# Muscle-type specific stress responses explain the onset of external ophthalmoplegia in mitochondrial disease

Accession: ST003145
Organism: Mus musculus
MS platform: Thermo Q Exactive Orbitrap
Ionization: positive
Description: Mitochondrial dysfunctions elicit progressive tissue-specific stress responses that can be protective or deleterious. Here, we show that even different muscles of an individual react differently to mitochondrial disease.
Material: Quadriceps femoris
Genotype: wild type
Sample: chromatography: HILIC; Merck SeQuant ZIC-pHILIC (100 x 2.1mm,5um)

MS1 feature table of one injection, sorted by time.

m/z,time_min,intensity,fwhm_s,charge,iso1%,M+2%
57.070,3.72,9.2e5,6,-,-,-
330.250,3.72,9.1e5,6,-,-,-
223.108,3.72,8.8e5,7,-,-,-
270.217,3.72,8.0e5,6,-,-,-
236.033,3.72,8.0e5,5,-,-,-
128.107,3.72,6.6e5,6,-,-,-
125.071,3.72,6.6e5,9,-,-,-
261.121,3.72,6.6e5,8,-,-,-
381.384,3.72,6.5e5,6,-,-,-
172.133,3.72,6.0e5,7,-,-,-
202.486,3.72,5.7e5,7,-,-,-
194.118,3.72,5.2e5,84,-,-,-
302.171,3.72,4.7e5,8,-,-,-
136.062,3.72,4.7e5,13,-,-,-
62.059,3.72,4.4e5,8,-,-,-
129.052,3.72,4.4e5,7,-,-,-
245.100,3.72,4.1e5,6,-,-,-
70.065,3.72,3.4e5,17,-,-,-
168.138,3.72,3.4e5,3,-,-,-
59.049,3.72,2.5e5,9,-,-,-
298.347,3.74,2.6e6,7,1,25,-
286.176,3.74,2.2e6,5,-,-,-
153.066,3.74,2.1e6,9,-,-,-
215.139,3.74,1.9e6,14,-,-,-
62.060,3.74,1.8e6,6,-,-,-
210.110,3.74,1.8e6,6,-,-,-
326.378,3.74,1.5e6,8,-,-,-
175.048,3.74,1.4e6,5,-,-,-
80.049,3.74,1.4e6,7,-,-,-
269.161,3.74,1.2e6,15,-,-,-
304.212,3.74,1.2e6,7,-,-,-
316.187,3.74,1.1e6,5,-,-,-
157.097,3.74,8.8e5,5,-,-,-
288.133,3.74,8.7e5,6,-,-,-
184.170,3.74,8.5e5,7,-,-,-
164.082,3.74,8.3e5,7,-,-,-
79.042,3.74,8.3e5,5,-,-,-
201.873,3.74,8.3e5,5,-,-,-
192.069,3.74,7.6e5,6,-,-,-
58.065,3.74,7.5e5,6,-,-,-
